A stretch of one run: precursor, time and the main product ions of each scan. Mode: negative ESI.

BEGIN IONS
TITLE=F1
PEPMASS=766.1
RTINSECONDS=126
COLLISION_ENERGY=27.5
675.3 37
726.1 91
735.1 318
736.0 39
744.1 69
748.1 999
748.9 152
756.9 189
757.6 66
END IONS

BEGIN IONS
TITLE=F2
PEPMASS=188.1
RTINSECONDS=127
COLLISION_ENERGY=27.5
144.0 999
END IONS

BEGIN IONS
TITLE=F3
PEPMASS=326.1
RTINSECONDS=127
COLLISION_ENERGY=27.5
164.0 159
236.0 999
266.1 54
278.1 498
308.0 47
END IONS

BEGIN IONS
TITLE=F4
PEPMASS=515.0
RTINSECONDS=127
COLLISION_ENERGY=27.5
164.1 48
187.9 999
236.1 114
278.1 44
326.1 690
END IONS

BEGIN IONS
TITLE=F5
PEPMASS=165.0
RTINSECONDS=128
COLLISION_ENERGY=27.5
147.0 999
165.0 158
END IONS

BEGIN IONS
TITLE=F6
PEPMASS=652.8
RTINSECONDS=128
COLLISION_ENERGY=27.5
236.1 236
278.0 85
326.1 999
634.0 47
END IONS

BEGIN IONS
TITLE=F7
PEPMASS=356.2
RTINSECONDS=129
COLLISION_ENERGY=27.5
194.0 999
END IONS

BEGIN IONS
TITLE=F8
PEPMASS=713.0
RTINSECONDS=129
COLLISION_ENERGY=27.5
356.0 999
END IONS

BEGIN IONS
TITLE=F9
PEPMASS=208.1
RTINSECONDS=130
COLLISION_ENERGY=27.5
119.0 34
120.0 189
121.0 83
145.0 33
146.0 70
164.0 999
190.0 67
END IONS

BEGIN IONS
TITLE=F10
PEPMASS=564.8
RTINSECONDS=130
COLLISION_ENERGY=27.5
194.1 62
354.3 32
355.4 81
356.1 999
357.2 31
358.3 40
END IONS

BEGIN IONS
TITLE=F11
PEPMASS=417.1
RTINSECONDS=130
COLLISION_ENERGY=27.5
208.1 999
END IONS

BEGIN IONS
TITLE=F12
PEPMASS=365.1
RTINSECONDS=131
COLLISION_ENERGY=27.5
203.1 197
275.0 999
305.1 79
317.1 283
347.2 54
END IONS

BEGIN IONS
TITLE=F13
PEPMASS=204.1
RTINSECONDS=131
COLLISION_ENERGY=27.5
116.0 304
142.1 154
158.0 354
159.1 999
160.0 120
186.0 478
187.0 42
END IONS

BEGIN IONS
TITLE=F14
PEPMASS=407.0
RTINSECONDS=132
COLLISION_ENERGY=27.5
203.2 999
END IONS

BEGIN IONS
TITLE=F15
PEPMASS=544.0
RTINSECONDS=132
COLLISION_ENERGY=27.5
203.0 999
END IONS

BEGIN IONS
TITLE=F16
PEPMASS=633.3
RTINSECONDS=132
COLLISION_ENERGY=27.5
429.2 999
430.2 302
END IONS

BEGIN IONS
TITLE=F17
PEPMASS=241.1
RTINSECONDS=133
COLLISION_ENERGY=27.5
197.1 999
198.0 34
END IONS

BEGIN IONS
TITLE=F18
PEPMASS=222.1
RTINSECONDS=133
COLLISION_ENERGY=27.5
178.0 999
END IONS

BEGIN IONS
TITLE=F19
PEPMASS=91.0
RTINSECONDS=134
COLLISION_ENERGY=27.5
59.0 77
71.0 92
89.0 54
90.9 999
END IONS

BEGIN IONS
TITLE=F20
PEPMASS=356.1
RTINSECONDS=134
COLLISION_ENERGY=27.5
194.1 999
END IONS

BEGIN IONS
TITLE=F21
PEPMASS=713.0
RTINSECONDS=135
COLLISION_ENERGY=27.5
355.1 54
356.1 999
END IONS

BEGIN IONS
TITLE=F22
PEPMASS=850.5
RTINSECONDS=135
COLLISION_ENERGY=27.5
491.9 999
493.1 348
646.0 360
739.2 409
739.8 401
748.7 546
751.7 397
756.4 380
769.2 573
805.2 506
818.5 437
819.4 850
831.1 639
833.2 519
END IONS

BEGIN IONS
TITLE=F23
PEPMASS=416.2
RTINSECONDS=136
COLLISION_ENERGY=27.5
223.1 48
371.4 39
372.2 86
373.2 301
397.1 40
398.2 156
399.1 999
400.3 57
END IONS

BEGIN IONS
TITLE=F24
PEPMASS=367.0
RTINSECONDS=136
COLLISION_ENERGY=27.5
287.1 999
288.2 184
END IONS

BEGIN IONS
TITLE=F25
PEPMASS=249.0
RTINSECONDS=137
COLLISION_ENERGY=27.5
112.9 37
130.9 999
173.9 93
END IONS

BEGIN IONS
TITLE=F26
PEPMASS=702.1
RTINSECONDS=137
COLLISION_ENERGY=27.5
568.2 57
590.2 365
591.1 77
670.6 162
671.3 56
677.6 91
683.6 175
684.5 39
692.5 999
693.5 47
END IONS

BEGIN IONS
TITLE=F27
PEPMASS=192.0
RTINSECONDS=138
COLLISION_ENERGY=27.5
74.0 999
173.0 32
END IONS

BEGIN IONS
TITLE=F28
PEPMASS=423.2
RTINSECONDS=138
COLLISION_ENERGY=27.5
217.1 999
218.1 122
261.1 72
379.1 360
380.2 52
END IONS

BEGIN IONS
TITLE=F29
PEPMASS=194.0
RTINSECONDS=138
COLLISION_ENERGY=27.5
122.1 68
123.0 999
134.9 210
194.0 832
END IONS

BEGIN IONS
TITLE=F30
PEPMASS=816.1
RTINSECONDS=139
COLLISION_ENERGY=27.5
762.8 50
775.8 100
784.7 999
785.5 107
786.1 57
788.6 112
789.5 49
791.6 53
793.6 308
794.5 70
797.7 820
798.6 282
806.6 968
807.6 41
END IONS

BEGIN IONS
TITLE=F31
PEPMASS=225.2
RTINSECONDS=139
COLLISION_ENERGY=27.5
81.0 160
83.0 999
84.0 56
125.0 57
143.1 179
181.0 79
207.1 567
208.3 68
209.2 32
END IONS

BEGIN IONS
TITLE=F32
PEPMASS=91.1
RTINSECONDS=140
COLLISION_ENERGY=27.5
59.0 76
71.0 107
89.0 43
90.9 999
END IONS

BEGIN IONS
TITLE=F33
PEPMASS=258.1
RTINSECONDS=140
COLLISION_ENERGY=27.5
199.0 999
240.0 31
END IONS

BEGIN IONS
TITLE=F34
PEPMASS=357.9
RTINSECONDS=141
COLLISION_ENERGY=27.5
122.0 999
340.1 38
END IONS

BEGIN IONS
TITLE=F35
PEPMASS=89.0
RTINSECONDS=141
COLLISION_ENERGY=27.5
88.1 110
88.9 999
END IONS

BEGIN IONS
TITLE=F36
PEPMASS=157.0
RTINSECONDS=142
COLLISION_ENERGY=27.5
71.0 7
95.0 11
110.7 13
112.0 13
113.0 55
114.0 6
127.0 15
130.0 6
138.0 16
138.9 33
157.0 999
END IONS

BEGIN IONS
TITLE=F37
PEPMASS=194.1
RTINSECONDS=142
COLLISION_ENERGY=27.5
122.4 120
123.0 999
124.1 71
135.1 280
137.0 42
149.2 49
151.0 31
165.2 35
175.1 71
176.8 118
179.0 69
194.0 664
END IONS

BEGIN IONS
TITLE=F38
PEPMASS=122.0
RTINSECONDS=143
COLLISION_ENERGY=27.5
76.9 7
78.0 110
122.0 999
END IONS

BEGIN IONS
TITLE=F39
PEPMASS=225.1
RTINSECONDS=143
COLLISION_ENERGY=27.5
81.0 180
82.9 999
125.0 100
143.0 228
181.1 30
192.0 54
207.2 507
208.1 36
209.1 79
END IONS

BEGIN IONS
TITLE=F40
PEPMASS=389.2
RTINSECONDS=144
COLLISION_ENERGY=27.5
233.1 303
245.1 53
263.1 298
264.1 46
265.1 149
277.1 177
289.2 135
307.0 911
308.1 193
309.1 999
310.2 201
345.1 77
370.2 48
374.1 44
END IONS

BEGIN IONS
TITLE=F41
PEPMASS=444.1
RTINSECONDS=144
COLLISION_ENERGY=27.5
190.1 39
192.0 207
207.1 90
383.2 310
400.1 999
427.1 595
END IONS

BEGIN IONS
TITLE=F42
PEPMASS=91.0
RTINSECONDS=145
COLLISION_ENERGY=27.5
59.0 71
71.0 95
89.0 55
90.9 999
END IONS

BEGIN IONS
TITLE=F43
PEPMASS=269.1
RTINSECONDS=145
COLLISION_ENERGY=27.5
112.9 45
131.0 413
181.1 49
194.0 153
207.1 88
224.4 42
225.1 318
241.2 30
251.0 999
255.1 50
END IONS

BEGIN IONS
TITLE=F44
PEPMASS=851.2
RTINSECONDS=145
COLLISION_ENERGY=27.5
517.2 76
740.8 190
741.5 164
750.2 138
810.9 133
811.6 112
819.9 803
820.7 999
824.1 72
828.8 158
829.5 227
833.1 896
834.0 266
842.1 554
END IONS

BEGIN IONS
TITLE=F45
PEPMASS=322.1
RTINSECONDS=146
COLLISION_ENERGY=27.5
160.0 999
161.0 83
END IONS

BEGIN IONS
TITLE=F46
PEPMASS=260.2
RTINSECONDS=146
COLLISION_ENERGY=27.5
131.0 999
132.0 46
216.0 60
217.1 93
END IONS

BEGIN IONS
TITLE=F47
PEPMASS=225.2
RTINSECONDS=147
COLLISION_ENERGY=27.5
83.0 84
192.0 999
193.0 127
207.1 49
END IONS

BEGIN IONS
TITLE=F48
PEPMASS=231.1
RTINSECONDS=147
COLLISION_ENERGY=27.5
73.9 745
156.0 999
187.2 69
END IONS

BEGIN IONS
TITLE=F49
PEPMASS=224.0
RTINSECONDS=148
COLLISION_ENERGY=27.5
192.0 999
END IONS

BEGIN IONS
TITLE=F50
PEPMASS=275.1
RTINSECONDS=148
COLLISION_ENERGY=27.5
109.0 106
126.9 999
128.0 43
147.0 132
231.1 177
232.1 36
END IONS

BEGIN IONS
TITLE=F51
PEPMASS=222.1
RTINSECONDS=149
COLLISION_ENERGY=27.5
73.9 73
86.0 186
147.1 673
160.0 999
161.0 58
177.1 39
178.1 35
204.0 463
END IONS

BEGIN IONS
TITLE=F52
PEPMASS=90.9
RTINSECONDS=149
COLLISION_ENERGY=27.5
58.9 63
70.9 93
89.0 30
90.9 999
END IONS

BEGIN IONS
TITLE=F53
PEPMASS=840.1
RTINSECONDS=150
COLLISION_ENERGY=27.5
630.1 526
706.0 648
727.9 576
757.9 999
772.5 466
779.0 912
780.0 504
793.5 568
794.9 509
796.1 513
809.2 618
816.9 660
821.7 435
822.6 843
END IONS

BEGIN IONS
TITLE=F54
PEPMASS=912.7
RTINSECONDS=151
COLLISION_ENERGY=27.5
792.6 207
801.7 999
802.5 177
END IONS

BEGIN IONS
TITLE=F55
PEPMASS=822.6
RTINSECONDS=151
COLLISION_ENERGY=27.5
426.2 77
748.1 70
769.9 116
782.4 75
783.1 83
791.4 843
792.1 885
795.6 132
799.2 81
800.6 512
801.4 54
804.5 716
805.2 999
813.5 611
END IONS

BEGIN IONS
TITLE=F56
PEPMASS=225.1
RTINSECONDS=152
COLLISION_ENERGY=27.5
80.9 206
83.0 999
124.9 77
143.0 233
178.1 107
179.1 46
180.0 109
192.1 146
193.4 45
194.1 99
207.1 687
222.1 52
END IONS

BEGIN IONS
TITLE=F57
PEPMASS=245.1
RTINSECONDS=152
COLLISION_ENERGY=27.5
201.1 48
203.1 999
204.1 89
226.0 105
227.0 30
END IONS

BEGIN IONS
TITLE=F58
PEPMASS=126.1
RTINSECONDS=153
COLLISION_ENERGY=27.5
125.1 114
126.0 999
END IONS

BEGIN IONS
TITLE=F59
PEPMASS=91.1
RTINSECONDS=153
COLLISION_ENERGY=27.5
59.0 68
71.0 81
89.1 36
90.9 999
END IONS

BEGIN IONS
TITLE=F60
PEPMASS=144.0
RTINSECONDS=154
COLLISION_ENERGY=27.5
99.1 7
125.1 11
144.0 999
END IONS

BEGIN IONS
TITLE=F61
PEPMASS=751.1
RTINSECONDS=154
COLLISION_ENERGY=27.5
377.2 131
474.1 170
504.2 782
505.3 165
706.2 236
711.1 137
720.1 725
726.9 202
728.1 87
728.9 260
731.8 111
733.1 984
734.0 230
741.9 999
END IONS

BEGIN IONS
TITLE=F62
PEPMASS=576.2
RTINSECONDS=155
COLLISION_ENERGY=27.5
414.1 46
517.3 44
559.1 999
560.2 32
END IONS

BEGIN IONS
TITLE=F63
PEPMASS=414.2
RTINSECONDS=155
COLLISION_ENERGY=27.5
190.0 157
294.2 44
334.2 46
341.1 464
342.1 69
352.3 42
353.1 277
354.1 42
355.1 41
370.3 39
395.2 39
396.2 231
397.1 999
398.2 115
END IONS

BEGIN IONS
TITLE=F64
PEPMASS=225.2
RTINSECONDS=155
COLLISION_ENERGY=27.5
81.0 157
82.9 999
83.9 46
125.1 85
143.1 192
192.1 99
207.1 495
208.1 73
209.0 93
END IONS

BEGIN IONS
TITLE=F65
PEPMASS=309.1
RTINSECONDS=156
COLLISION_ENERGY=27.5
265.1 999
266.1 58
END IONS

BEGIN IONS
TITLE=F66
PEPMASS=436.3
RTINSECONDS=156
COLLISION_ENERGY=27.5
341.2 48
360.1 78
363.2 33
377.1 75
418.0 34
419.1 999
420.1 270
END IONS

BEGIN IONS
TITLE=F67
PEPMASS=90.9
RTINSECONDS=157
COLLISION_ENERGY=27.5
59.0 69
71.0 95
88.8 59
91.0 999
END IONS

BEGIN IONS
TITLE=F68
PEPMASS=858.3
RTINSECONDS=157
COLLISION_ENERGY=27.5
517.3 38
726.1 37
748.1 200
749.2 48
757.3 68
818.1 70
818.9 39
827.2 999
828.0 203
836.2 336
837.1 60
840.2 668
841.1 204
849.2 298
END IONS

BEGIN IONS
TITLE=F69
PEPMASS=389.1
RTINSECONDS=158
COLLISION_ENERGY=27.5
195.1 38
231.1 31
233.1 35
245.2 69
248.1 77
263.1 333
264.1 45
289.1 156
292.2 36
307.1 999
308.2 183
309.2 42
END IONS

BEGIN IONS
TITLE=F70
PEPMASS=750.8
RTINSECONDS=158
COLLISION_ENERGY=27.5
377.2 217
407.0 150
474.2 245
504.1 859
505.2 290
711.3 128
720.1 998
727.0 242
729.0 393
732.7 743
733.3 999
736.1 167
736.9 169
741.9 921
END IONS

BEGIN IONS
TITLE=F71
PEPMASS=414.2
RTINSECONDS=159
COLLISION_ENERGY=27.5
190.1 173
293.0 44
294.2 44
341.1 472
342.1 54
353.1 330
354.1 65
355.1 45
370.3 32
396.3 310
397.1 999
398.2 84
END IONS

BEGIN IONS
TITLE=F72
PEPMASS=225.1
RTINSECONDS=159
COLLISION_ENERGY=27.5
80.9 136
83.0 999
124.9 78
143.1 221
192.1 72
207.0 529
208.4 36
209.0 58
END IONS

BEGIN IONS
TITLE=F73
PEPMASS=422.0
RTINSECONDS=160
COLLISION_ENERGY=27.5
334.1 45
378.1 346
405.0 999
END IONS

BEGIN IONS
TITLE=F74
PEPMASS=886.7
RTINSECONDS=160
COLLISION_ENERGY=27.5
554.4 48
756.8 33
846.7 133
847.5 44
855.8 999
856.7 284
859.6 76
860.5 34
863.0 75
864.6 173
868.4 508
869.2 460
870.3 32
877.7 213
END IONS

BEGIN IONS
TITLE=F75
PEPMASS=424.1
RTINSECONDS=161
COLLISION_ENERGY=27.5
379.0 111
406.3 339
407.1 999
END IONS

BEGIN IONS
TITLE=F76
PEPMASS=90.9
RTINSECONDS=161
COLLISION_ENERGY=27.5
59.0 45
70.9 79
89.3 37
90.9 999
END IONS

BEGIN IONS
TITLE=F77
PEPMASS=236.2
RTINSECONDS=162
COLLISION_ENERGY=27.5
88.0 999
89.0 41
147.0 778
148.1 87
163.9 302
165.1 38
192.0 224
193.1 37
218.1 52
220.2 34
END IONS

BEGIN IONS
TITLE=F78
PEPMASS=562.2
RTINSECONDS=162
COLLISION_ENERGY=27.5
192.0 90
236.2 34
383.2 519
400.1 999
401.2 51
470.2 51
471.6 85
472.2 448
514.3 39
518.1 38
525.9 32
543.1 55
544.1 157
END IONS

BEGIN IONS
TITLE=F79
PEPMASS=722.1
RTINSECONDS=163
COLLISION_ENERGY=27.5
446.2 287
484.0 761
609.9 318
636.8 292
660.0 286
677.9 255
679.4 522
690.2 243
692.0 241
698.8 294
703.0 999
704.3 908
705.1 840
706.1 632
END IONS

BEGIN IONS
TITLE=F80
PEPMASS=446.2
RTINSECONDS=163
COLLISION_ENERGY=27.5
334.1 78
364.2 134
366.1 999
367.1 184
402.1 54
429.0 109
END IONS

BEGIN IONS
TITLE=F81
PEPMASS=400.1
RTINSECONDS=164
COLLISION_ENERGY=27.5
190.1 90
191.9 395
207.1 161
382.2 40
383.1 999
END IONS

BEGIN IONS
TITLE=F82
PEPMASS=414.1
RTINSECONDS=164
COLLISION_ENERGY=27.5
282.1 35
338.1 373
355.1 999
396.1 54
397.1 36
END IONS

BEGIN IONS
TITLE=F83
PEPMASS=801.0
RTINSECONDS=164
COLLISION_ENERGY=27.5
383.0 105
400.1 999
END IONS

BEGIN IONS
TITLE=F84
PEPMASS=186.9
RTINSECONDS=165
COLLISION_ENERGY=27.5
79.8 224
80.9 244
107.0 421
107.9 14
186.9 999
END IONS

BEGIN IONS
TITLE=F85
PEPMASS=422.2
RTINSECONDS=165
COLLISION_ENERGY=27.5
287.1 55
378.2 91
405.1 999
406.1 98
END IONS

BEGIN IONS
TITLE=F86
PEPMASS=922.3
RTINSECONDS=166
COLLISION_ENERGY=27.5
400.2 116
520.3 116
812.2 247
823.3 769
824.3 360
882.2 123
891.2 999
892.0 466
898.6 137
900.1 184
901.1 135
904.0 686
904.8 767
913.0 212
END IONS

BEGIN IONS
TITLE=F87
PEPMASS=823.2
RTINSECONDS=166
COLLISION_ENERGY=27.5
400.3 210
405.2 102
422.2 297
789.3 332
806.3 999
END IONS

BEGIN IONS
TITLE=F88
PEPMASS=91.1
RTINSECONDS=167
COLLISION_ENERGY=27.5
59.0 59
70.9 79
88.8 41
90.9 999
END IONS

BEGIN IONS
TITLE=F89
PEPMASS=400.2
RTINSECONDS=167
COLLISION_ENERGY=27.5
190.0 217
192.0 999
207.0 419
383.1 850
END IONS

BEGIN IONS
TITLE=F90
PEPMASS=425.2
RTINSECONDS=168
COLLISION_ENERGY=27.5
126.9 80
381.1 35
407.1 999
408.1 229
END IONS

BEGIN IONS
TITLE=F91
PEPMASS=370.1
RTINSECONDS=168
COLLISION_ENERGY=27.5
170.1 196
216.0 745
217.1 230
252.1 85
288.1 496
290.0 999
291.1 127
307.3 120
325.0 105
351.2 85
352.0 205
353.0 186
353.9 112
359.9 97
END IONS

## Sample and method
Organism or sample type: Rattus norvegicus
Mass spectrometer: Thermo Q Exactive Orbitrap
Sample: material: brain tissue; method: negative mode, reversed phase C18-PFP; chromatography: Reversed phase; ACE Excel 2 C18-PFP (100 x 2.1mm, 2um)
Study: Cocaine administration and withdrawal
Repository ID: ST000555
